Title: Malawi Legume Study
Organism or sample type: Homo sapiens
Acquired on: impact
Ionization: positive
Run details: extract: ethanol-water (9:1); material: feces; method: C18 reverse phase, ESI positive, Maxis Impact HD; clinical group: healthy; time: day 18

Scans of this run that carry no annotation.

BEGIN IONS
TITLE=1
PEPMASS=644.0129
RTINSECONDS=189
163.1060 118
218.0016 86
352.9844 104
362.9069 95
364.1497 86
399.1399 92
424.1649 98
452.0219 89
600.0182 95
602.0224 196
602.9760 101
611.6221 98
640.9984 132
644.0087 999
END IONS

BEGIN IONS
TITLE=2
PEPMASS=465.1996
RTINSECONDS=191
81.0334 21
89.0643 30
222.0456 26
245.9849 21
277.2577 32
309.0423 31
348.9435 29
378.2052 25
388.8364 22
408.7667 25
421.1724 28
447.1902 30
463.2226 33
465.2026 999
END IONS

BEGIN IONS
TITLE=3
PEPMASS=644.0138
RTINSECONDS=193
137.1005 140
141.0203 97
213.1295 143
237.0250 117
359.1601 117
423.7139 87
459.9652 87
500.3248 117
500.5858 110
591.8939 90
602.0183 140
641.0028 270
641.5002 107
644.0132 999
END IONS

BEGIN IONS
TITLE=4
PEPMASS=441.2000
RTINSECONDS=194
145.0309 76
177.0543 999
192.0357 76
203.0477 64
265.1547 541
267.1690 96
271.9547 69
283.1077 123
285.0636 89
323.2025 89
355.0352 74
402.9932 84
403.1566 91
441.2020 544
END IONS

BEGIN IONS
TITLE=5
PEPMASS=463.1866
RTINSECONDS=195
95.0808 96
281.8637 90
335.0493 138
348.6848 93
380.3088 90
391.0911 99
397.7674 90
418.0219 102
418.1865 96
425.0913 93
444.2155 96
453.8380 171
461.2561 120
463.1870 999
END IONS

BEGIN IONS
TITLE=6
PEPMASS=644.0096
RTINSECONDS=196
255.0684 172
292.8960 101
359.9672 101
367.1228 116
448.9018 137
450.2018 113
523.6028 107
557.6996 101
573.6105 107
602.0250 116
616.7294 104
622.0290 146
641.0012 187
644.0088 999
END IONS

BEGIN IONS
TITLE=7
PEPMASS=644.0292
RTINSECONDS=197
114.0518 509
198.0803 566
206.1183 509
225.0764 603
279.1361 773
309.9619 490
310.0979 528
383.3980 849
484.1523 584
602.0255 999
622.0239 905
641.0102 849
641.5217 716
641.5902 528
END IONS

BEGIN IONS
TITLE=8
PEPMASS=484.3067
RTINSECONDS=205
148.0609 91
159.0591 82
197.0157 110
201.0065 91
209.0408 104
217.1311 82
269.1156 102
288.9225 93
303.9284 82
383.0495 91
392.9177 82
405.6709 102
481.2806 102
484.3014 999
END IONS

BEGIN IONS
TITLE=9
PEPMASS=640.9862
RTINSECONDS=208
238.1289 850
285.0584 680
332.3757 722
347.1728 744
354.8050 722
373.9725 680
453.5428 638
459.9333 850
464.2138 722
480.2397 935
508.9920 722
568.5011 871
602.0107 999
622.0396 680
END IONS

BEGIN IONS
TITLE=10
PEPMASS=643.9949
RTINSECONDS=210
177.0544 414
256.0384 323
259.1150 293
279.1757 323
323.4007 313
427.8835 404
445.2867 333
468.2762 333
586.8041 293
602.0285 999
602.9664 414
605.0045 333
641.0009 717
641.9416 313
END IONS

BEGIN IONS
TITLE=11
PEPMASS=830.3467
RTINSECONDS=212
180.1027 999
181.1103 100
300.0876 58
301.1524 82
303.1737 743
304.1706 124
385.0252 75
403.0951 62
478.9732 55
528.1849 128
529.1821 73
696.6531 58
763.9634 60
767.1068 60
END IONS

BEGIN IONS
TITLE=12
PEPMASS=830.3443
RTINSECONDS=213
180.1036 999
181.1006 87
223.1166 71
247.9328 100
303.1687 673
304.1785 179
403.0992 71
404.1042 69
493.5359 79
517.4583 73
528.1855 193
580.8071 79
582.5891 69
830.3501 189
END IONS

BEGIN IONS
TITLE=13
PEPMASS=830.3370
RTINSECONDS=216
124.0755 114
177.0535 76
180.1011 999
181.1071 84
303.1700 415
304.1801 148
528.1829 185
529.1790 70
622.0198 86
650.2158 78
661.5244 68
668.9622 68
786.2395 76
795.1796 74
END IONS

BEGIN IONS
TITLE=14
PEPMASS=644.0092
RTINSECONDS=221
147.0539 59
217.0315 61
309.2101 67
433.0946 69
452.7911 55
484.8421 55
489.5589 61
495.0594 57
509.9761 55
539.2614 83
602.0347 113
617.9828 57
640.9957 95
644.0074 999
END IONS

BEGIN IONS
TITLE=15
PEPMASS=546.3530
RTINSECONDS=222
147.0434 131
156.0764 245
191.0850 124
253.9306 117
289.9494 114
339.3433 144
345.1065 137
382.3172 127
387.3156 121
424.1390 111
510.3379 228
543.1747 127
544.3419 191
546.3606 999
END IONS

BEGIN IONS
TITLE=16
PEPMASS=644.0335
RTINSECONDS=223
110.0679 524
244.0401 573
309.0779 557
431.1797 508
446.2653 573
533.7152 524
537.6620 508
560.1399 508
561.1559 491
579.0388 524
598.6763 524
612.1751 508
641.0220 999
641.5148 999
END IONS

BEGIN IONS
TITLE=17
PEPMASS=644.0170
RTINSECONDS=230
205.1098 311
298.1195 311
318.7101 360
431.9225 278
459.0011 319
513.4399 287
588.9188 278
598.9987 295
602.0269 377
613.0818 311
616.2598 319
628.2361 311
641.0081 999
641.3991 352
END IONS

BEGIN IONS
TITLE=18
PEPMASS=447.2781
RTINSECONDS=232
80.9303 729
129.0899 756
149.0931 756
172.0876 972
207.0257 756
245.1947 810
298.1037 756
315.0056 756
325.1263 891
338.0190 999
403.4834 837
407.0568 864
430.2298 999
441.2460 810
END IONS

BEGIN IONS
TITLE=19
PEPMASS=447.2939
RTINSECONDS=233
249.0164 36
291.1972 121
341.2375 24
353.9174 43
372.9477 24
384.8694 28
390.4310 26
405.1983 28
409.9685 26
412.4742 24
417.7600 24
428.1347 24
430.2312 28
447.2953 999
END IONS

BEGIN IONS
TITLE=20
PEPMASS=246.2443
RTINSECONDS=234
99.0436 68
106.0846 68
124.0810 74
125.0909 71
131.0703 62
156.0732 79
159.0529 74
166.9407 108
189.0096 68
203.9894 65
228.2378 51
229.1204 54
229.2412 77
246.2444 999
END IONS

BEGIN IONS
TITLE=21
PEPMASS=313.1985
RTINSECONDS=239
105.0388 118
109.1043 91
112.8890 76
148.0568 76
149.0593 285
150.0590 100
153.1243 73
195.0236 82
204.0340 73
244.1037 88
283.0795 68
290.1837 106
306.9426 167
313.1996 999
END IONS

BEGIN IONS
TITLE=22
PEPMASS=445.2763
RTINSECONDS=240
117.9956 85
160.0805 90
182.1183 87
239.1734 87
247.0250 102
293.1564 113
336.0307 82
350.0709 90
359.2601 96
365.0056 90
419.0029 85
439.1915 104
443.3308 93
445.2786 999
END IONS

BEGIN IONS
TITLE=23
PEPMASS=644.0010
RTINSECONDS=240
152.8575 90
175.1447 78
205.0950 90
355.4242 87
427.2143 155
432.9427 90
455.9934 93
496.8573 99
516.2477 81
548.2035 81
589.9026 118
630.2630 81
641.0074 251
644.0095 999
END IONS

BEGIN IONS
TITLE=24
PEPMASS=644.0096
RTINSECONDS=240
110.0701 78
201.0882 89
209.1104 78
286.9904 76
291.1162 76
308.9871 78
345.1367 73
353.9656 78
449.7628 76
450.1916 73
486.8766 84
526.2097 73
602.0189 97
644.0094 999
END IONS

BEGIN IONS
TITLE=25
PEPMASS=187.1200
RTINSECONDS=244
87.0157 78
114.9707 72
123.0613 54
126.0537 51
148.9852 107
164.0040 54
164.1156 92
165.9902 66
174.0527 89
175.0271 54
181.1237 104
181.9485 60
187.1196 999
END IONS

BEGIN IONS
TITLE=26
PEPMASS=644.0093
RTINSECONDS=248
239.1175 67
351.0863 67
369.3391 63
437.2049 65
465.0086 65
503.4847 109
539.1965 63
543.0284 63
543.1639 80
543.2499 69
544.5277 86
618.1889 67
641.0038 135
644.0129 999
END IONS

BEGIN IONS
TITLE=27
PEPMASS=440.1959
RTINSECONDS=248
117.0339 103
131.0928 66
145.0286 245
149.0649 68
177.0540 999
251.1792 64
281.9680 66
313.1701 68
365.3233 84
381.9851 74
382.1646 66
397.1032 78
417.3373 68
422.1650 111
END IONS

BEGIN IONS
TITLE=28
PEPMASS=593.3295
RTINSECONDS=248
136.0830 110
142.0677 62
203.0686 64
231.1110 64
301.1587 64
343.1672 812
344.1638 117
403.9634 65
466.2376 87
467.2353 69
484.5184 79
527.2087 94
591.3138 487
593.3317 999
END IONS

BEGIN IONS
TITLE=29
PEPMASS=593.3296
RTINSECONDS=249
177.0550 109
198.1185 112
211.1214 109
260.0889 101
275.9301 98
330.9573 121
343.1667 939
344.1582 118
370.1765 132
466.2277 118
509.1822 118
561.4982 98
591.3174 420
593.3311 999
END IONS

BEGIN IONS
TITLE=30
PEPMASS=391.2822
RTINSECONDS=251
144.9592 109
147.1189 163
161.1317 181
193.1244 106
213.1593 133
249.1951 145
311.8928 112
349.0082 202
355.2651 999
356.2664 257
358.0143 109
373.2754 869
374.2810 220
389.2518 139
END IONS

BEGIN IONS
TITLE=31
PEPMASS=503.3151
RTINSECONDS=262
120.0958 83
151.9796 83
179.1471 93
243.1543 109
262.0448 118
266.1476 90
301.1552 83
363.0774 144
387.1657 122
398.9909 102
412.1331 106
423.9895 90
475.0675 93
503.3212 999
END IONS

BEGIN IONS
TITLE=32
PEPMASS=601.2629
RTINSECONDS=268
158.0278 84
226.1089 82
257.0805 107
266.0903 67
284.1239 88
285.1294 69
294.9258 67
299.1406 999
301.1149 115
301.1564 75
303.1369 75
339.2994 73
342.3123 71
520.1164 84
END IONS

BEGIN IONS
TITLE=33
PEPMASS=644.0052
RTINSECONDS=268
151.0751 137
283.0088 71
319.2116 76
430.0250 85
465.8239 85
498.3596 93
528.0084 71
543.8112 78
559.1676 78
592.7625 103
599.9429 76
611.0563 83
641.3058 90
644.0059 999
END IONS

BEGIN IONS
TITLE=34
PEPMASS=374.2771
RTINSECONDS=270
119.0844 48
159.1181 41
171.1139 42
211.1473 49
239.1805 43
245.1525 109
247.1675 53
261.1858 57
355.2244 46
355.2635 999
356.2637 204
357.2712 41
374.2769 222
END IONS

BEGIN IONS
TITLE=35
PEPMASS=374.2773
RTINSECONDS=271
145.1017 56
159.1159 46
185.1329 48
199.1482 62
213.1630 66
227.1798 47
239.1795 89
245.1538 65
254.2036 62
337.2526 57
355.2634 999
356.2670 259
357.2700 40
374.2770 100
END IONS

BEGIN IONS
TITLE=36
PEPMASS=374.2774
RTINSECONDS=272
145.1015 46
159.1167 59
185.1318 41
199.1478 59
213.1633 63
227.1784 55
239.1793 91
245.1537 78
254.2032 60
337.2519 49
355.2637 999
356.2665 290
374.2772 93
END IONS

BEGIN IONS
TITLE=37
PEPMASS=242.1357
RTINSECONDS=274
119.0796 69
137.0572 77
159.0349 65
163.0671 69
164.0838 86
179.0836 96
183.0875 177
184.0985 93
206.1111 74
215.1083 91
224.1268 554
224.2563 84
233.1309 999
242.1358 692
END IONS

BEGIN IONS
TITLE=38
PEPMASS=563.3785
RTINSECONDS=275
86.0974 23
157.1036 33
177.9887 22
300.1404 24
353.0616 25
373.1186 22
385.3004 22
401.0500 26
440.1201 22
488.7577 24
540.8821 29
545.1702 22
561.2925 44
563.3761 999
END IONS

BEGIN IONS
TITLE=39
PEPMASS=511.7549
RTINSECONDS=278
85.0281 74
189.0103 45
261.0312 53
279.0424 85
293.0135 68
335.0297 79
347.0643 41
425.1034 47
481.0843 141
482.0820 54
500.2469 999
500.7461 333
501.2491 240
501.7388 50
END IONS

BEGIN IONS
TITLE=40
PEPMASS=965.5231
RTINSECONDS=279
316.1523 32
331.1000 58
416.1355 36
445.1367 61
481.0718 36
507.1286 273
508.1484 48
519.0853 31
541.7617 36
624.1567 33
630.6353 28
637.3072 28
698.7090 38
965.5098 999
END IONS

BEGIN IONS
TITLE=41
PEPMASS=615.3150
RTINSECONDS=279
146.0556 84
180.1032 141
202.0833 452
281.1605 137
311.1445 71
313.1537 878
314.1555 170
325.1523 458
326.1529 111
347.1304 98
383.3300 86
490.2462 89
613.3065 93
615.3200 999
END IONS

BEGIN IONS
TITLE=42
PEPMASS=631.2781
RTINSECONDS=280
180.1054 155
218.0505 102
327.0969 108
329.1151 102
347.1335 359
359.1297 171
365.1343 502
366.1390 177
402.1405 146
506.1987 144
508.2185 155
517.2836 110
629.2496 102
631.2800 999
END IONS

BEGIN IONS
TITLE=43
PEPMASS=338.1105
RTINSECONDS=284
84.9586 109
115.8383 156
120.0861 139
124.0722 135
180.0996 213
181.9795 109
200.1514 143
221.0972 126
312.0336 139
315.1606 130
317.0637 117
317.2247 126
319.1225 156
338.1084 999
END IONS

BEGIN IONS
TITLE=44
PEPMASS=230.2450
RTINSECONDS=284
114.9670 69
122.0513 66
145.0251 72
165.0881 103
178.0201 97
180.0161 50
183.1325 66
189.1408 56
198.1670 94
208.9819 81
212.2209 87
212.2456 87
216.9977 56
230.2473 999
END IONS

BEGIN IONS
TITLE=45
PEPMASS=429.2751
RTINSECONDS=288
133.0658 999
173.0980 733
223.0715 733
273.1417 622
305.0702 733
330.1565 754
353.2812 622
381.2344 622
387.2256 733
398.4681 733
400.0204 799
408.4733 666
413.3201 799
419.6724 644
END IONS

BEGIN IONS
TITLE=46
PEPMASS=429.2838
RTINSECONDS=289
95.0859 50
107.0876 65
183.1126 61
223.2027 55
242.9421 57
298.0909 84
298.9500 57
349.1895 57
365.1903 72
378.6534 65
394.2673 55
399.4601 57
427.2193 55
429.2830 999
END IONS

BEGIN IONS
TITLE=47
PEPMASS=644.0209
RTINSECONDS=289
156.0757 591
233.1465 551
240.0574 530
251.0799 571
267.1100 632
285.1340 653
379.0723 999
424.1308 632
572.1423 714
581.9502 714
634.0923 714
640.9990 714
642.1083 551
642.5057 591
END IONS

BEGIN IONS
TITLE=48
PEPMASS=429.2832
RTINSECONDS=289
189.0453 81
205.2044 74
212.0901 65
240.1386 65
297.1507 67
332.1582 78
353.9741 67
368.0840 69
369.8096 72
410.0585 69
412.2920 96
413.3080 148
414.3038 96
429.2848 999
END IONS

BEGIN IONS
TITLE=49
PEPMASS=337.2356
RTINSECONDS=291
117.9947 206
134.0174 206
147.0415 184
152.0314 191
196.0239 191
238.9235 227
251.0917 184
253.2268 227
256.0186 213
282.1551 170
294.9005 177
313.2080 177
327.6619 198
337.2341 999
END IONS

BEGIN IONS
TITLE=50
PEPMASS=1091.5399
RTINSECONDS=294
85.0247 73
129.0522 69
251.1504 83
277.1165 78
296.9601 98
445.1397 93
449.2617 78
479.1072 83
507.1284 340
508.1286 91
525.1403 132
639.7993 71
664.3127 78
1091.5322 999
END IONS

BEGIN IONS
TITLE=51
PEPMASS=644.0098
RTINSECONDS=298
83.0494 60
213.9700 65
238.9785 81
361.0877 113
429.3349 79
430.0780 91
486.1623 84
548.9078 69
568.1310 86
599.8932 69
602.0297 103
611.0005 62
641.8752 67
644.0070 999
END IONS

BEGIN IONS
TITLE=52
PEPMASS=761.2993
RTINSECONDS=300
184.0755 96
238.1137 67
241.1244 70
257.1301 92
271.1411 108
299.1383 999
300.1715 119
301.1407 112
361.2726 72
475.1699 871
476.1760 437
583.2511 70
662.3893 72
761.3030 157
END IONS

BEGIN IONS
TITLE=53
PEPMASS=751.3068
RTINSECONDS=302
118.0931 75
131.9994 62
361.0892 65
436.9306 60
437.1440 112
437.1914 999
438.1966 329
439.1996 149
440.2235 77
468.4671 60
619.6785 62
619.9908 65
680.5446 63
734.7650 101
END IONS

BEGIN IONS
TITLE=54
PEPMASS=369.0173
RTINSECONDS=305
85.0255 999
123.1197 470
145.1015 514
217.1900 441
251.1189 500
268.9981 426
287.9951 441
297.9945 588
315.0263 485
319.1421 426
327.0826 470
339.7004 500
353.3754 514
367.1662 603
END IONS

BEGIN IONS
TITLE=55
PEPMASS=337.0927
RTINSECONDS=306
82.9453 666
89.0660 999
135.0028 642
145.0956 594
180.9290 642
186.8794 594
222.9397 666
243.8561 809
279.1410 594
281.0282 594
286.9557 809
303.1296 761
314.1377 570
326.0331 547
END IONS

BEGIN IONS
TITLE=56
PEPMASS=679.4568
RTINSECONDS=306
147.1119 93
194.0214 93
198.9326 72
372.7494 70
373.0626 75
385.4012 90
453.9756 75
497.0319 85
540.5486 88
582.5966 82
634.3140 82
639.2865 116
639.9691 72
679.4618 999
END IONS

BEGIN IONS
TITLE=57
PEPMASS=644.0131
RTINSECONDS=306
142.9396 86
188.1104 81
308.0591 98
318.0175 103
352.7292 88
397.0294 91
431.4875 88
450.2254 118
454.0965 206
535.3087 81
568.7104 93
595.9277 93
607.2047 101
644.0173 999
END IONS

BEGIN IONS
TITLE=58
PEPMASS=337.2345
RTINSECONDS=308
110.9728 99
118.9931 95
141.0005 85
149.0686 85
151.0556 109
225.0607 88
244.9605 102
246.9179 134
260.0538 88
277.1358 92
288.7288 85
321.9274 106
322.0989 88
337.2382 999
END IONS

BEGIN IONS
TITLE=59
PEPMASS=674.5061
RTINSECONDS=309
117.0894 759
138.1362 279
216.0835 423
233.1768 413
291.2208 471
292.2701 288
299.8068 288
339.1740 355
352.9376 279
548.8398 365
657.4833 384
665.6981 365
672.4225 288
674.4992 999
END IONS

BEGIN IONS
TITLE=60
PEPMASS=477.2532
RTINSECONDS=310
395.2287 79
413.2387 268
414.2379 71
415.2780 41
431.2440 304
432.2481 48
449.2584 999
450.2619 295
451.2611 76
467.2701 139
468.2712 77
469.2846 43
END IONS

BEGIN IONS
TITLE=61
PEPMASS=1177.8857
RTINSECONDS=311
357.2791 999
358.2826 260
375.2907 99
785.5930 264
786.5953 144
787.5975 40
END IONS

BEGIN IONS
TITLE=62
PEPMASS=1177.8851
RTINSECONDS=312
357.2797 999
358.2831 229
375.2896 94
785.5911 334
786.5963 171
787.5998 50
END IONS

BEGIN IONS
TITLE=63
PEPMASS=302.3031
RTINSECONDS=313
159.1133 83
183.1214 60
197.0317 57
197.1399 81
212.9173 72
219.1481 54
253.0126 54
259.0836 51
284.2982 125
285.0785 75
302.3072 999
END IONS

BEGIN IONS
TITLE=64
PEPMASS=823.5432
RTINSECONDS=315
413.2361 528
414.2340 135
431.2451 375
432.2477 150
449.2090 138
449.2600 723
450.2632 516
467.2680 636
618.8895 174
627.3918 207
627.8932 240
628.3840 126
631.4099 132
823.5386 999
END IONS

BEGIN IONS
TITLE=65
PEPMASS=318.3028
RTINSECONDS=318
179.1459 59
207.1846 74
231.9243 86
247.1687 78
257.1761 61
258.1101 63
282.2754 158
288.1550 95
291.0881 63
297.1449 57
300.2903 173
301.2557 72
301.2875 67
318.2996 999
END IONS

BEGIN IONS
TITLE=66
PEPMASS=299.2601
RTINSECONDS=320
81.0673 96
97.0828 124
97.1015 112
135.1141 102
148.1234 96
197.2054 102
201.0979 96
207.1793 179
234.0546 105
243.0269 99
274.1384 109
280.2631 999
282.2796 182
299.2571 131
END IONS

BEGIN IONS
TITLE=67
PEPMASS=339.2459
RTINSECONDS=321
84.0654 50
154.9505 63
166.1167 59
168.0407 52
204.0608 78
243.0348 54
274.9113 67
277.9483 52
278.2947 61
299.1021 71
322.1800 54
323.2378 67
329.1448 50
337.1051 999
END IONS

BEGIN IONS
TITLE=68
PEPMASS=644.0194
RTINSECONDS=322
173.1239 89
213.0372 78
327.1798 95
415.9814 87
486.2175 75
500.0704 103
508.5053 78
531.3571 120
582.5250 75
590.3196 95
596.1260 109
640.7472 75
641.0210 81
644.0110 999
END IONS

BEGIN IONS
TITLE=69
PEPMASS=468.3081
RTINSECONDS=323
104.1044 189
114.1287 57
125.0003 142
131.0838 49
156.8137 66
184.0710 844
190.0617 51
285.2411 117
311.9206 49
419.1787 51
449.1934 49
450.2993 68
466.2477 53
468.3111 999
END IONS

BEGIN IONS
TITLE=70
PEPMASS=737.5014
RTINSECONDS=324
104.1086 18
111.1158 24
117.0793 26
134.0848 24
136.0089 20
184.0749 40
408.6926 18
421.1614 18
499.5274 20
636.9492 20
673.1632 20
700.1417 22
721.0094 19
737.5012 999
END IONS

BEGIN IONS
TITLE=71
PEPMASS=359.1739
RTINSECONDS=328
86.0286 79
124.1164 89
135.1160 92
191.0107 99
229.1591 86
280.0121 82
282.3160 125
295.1386 105
300.2688 99
327.1729 99
343.7322 112
355.2120 99
357.2605 999
359.1733 659
END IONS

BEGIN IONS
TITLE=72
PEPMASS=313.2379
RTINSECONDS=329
88.9500 120
96.0843 147
107.0875 115
135.0036 101
149.0585 999
158.9256 120
176.0737 97
240.9309 115
245.9681 138
296.1487 97
297.2614 101
297.9614 124
308.9075 115
311.1845 120
END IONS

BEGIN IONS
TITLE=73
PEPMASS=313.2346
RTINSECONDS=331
121.1019 47
135.1159 45
149.0593 202
157.0832 49
201.1102 57
212.1089 51
227.0228 47
233.0195 51
244.1217 53
268.1933 47
272.1580 80
303.0226 63
311.3047 49
313.2345 999
END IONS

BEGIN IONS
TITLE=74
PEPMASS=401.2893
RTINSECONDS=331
131.9719 88
133.9761 120
135.1144 78
143.0072 57
206.9733 57
239.2418 80
332.2265 74
356.9866 59
367.9924 53
378.0058 84
378.6689 57
385.1588 59
399.3162 96
401.2864 999
END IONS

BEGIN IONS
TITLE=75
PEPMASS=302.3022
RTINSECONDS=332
102.9679 115
114.0910 70
137.0310 81
140.9222 73
165.1670 73
239.0820 84
252.2630 221
253.2726 126
255.2892 87
260.9352 101
264.2684 101
282.2792 932
283.2820 999
284.2957 495
END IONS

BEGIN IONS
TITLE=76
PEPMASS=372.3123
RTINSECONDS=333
85.0285 262
135.1179 119
148.9951 109
153.1699 109
234.0687 122
247.9307 112
264.2343 156
289.9855 109
313.2379 156
348.3962 146
356.2650 133
357.2791 180
370.2961 200
372.3139 999
END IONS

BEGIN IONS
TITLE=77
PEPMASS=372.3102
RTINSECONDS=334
85.0261 241
100.0776 84
106.0694 96
245.1145 105
255.0423 102
307.9914 90
327.6833 87
328.7379 84
349.0171 138
349.8935 105
358.0091 126
370.3171 180
370.3553 129
372.3134 999
END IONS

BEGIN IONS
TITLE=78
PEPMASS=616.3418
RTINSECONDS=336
212.9179 430
243.9399 486
245.9355 690
246.9216 377
247.9300 626
269.9358 370
285.9511 471
287.9446 648
289.9494 370
313.2718 524
349.9642 445
393.9688 731
413.9837 403
540.0059 999
END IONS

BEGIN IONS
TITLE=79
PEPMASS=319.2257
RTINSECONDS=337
93.0695 68
95.0833 65
105.0303 83
137.0181 78
155.0098 86
178.9821 68
199.0133 81
217.9276 73
229.1299 60
255.1953 68
270.2957 125
296.1971 107
316.9838 68
319.2246 999
END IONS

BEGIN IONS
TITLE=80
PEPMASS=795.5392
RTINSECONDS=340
140.0429 21
148.0676 20
261.0197 26
318.1801 24
428.0562 23
538.5180 27
622.0223 27
656.1677 20
659.8171 24
751.2401 20
756.4442 23
791.5953 29
793.4254 26
795.5397 999
END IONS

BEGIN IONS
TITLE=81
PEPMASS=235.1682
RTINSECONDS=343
117.9919 80
123.0400 70
132.9651 66
174.9895 56
179.1059 266
180.1190 70
189.0073 90
212.8942 86
229.9444 53
235.1710 999
END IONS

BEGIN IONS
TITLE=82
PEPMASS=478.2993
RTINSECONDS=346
85.1036 72
109.1111 107
198.0503 76
276.2519 82
306.2846 155
313.2681 122
337.1983 87
337.2739 999
338.2787 424
349.0323 103
458.0802 165
460.2806 286
476.2810 171
478.2935 593
END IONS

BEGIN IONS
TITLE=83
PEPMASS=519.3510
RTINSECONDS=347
104.1070 151
124.9990 57
184.0739 999
502.3333 45
END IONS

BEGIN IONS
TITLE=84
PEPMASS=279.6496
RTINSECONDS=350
86.0964 374
104.1078 881
112.9908 323
118.9179 405
149.0129 246
167.0495 210
184.0747 999
185.0713 215
198.9683 502
216.9738 215
224.1138 323
228.9859 231
240.1006 425
251.1205 210
END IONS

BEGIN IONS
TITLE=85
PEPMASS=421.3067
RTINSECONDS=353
83.0841 73
209.1311 143
232.2127 75
236.1702 140
262.1984 66
272.1236 73
289.1530 96
330.1652 66
348.2892 547
349.2916 265
350.3061 310
351.3044 80
393.3140 164
421.3082 999
END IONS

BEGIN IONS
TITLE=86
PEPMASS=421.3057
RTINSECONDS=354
209.1303 73
220.2081 92
236.1631 110
252.2789 96
267.2726 99
334.2733 85
347.6594 80
348.2922 781
349.2868 268
350.3097 236
393.3130 225
394.3222 165
405.3465 273
421.3031 999
END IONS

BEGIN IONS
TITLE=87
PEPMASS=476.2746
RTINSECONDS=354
164.0110 189
313.2736 343
337.2714 360
338.2504 213
339.2944 254
346.0186 247
348.0425 127
353.2561 124
415.2187 209
425.3413 165
433.2371 930
456.0935 429
457.0784 206
476.2778 999
END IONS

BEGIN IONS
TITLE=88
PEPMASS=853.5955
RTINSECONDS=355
104.1066 101
116.0859 34
159.0213 29
298.9875 33
318.9813 34
321.1531 30
393.1726 46
498.2677 30
528.5077 32
552.5319 39
599.7745 32
649.5318 36
654.9003 38
853.5850 999
END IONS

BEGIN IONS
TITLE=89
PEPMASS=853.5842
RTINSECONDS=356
234.8956 30
281.1496 35
421.2361 44
485.2443 26
498.2562 38
518.3167 24
570.8641 30
654.7517 27
714.0049 32
729.3718 34
849.4777 35
850.5671 24
850.6021 27
853.5867 999
END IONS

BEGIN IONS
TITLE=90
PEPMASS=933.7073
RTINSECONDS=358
261.1022 65
319.1957 56
337.2057 397
338.2103 83
343.2225 137
355.2162 932
356.2205 180
373.2265 103
635.4563 999
636.4595 419
637.4623 102
END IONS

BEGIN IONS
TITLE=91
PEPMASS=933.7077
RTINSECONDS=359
243.0914 63
261.1001 75
319.1933 65
337.2059 362
338.2082 83
343.2224 84
355.2159 840
356.2205 155
373.2266 80
635.4567 999
636.4590 438
637.4639 119
END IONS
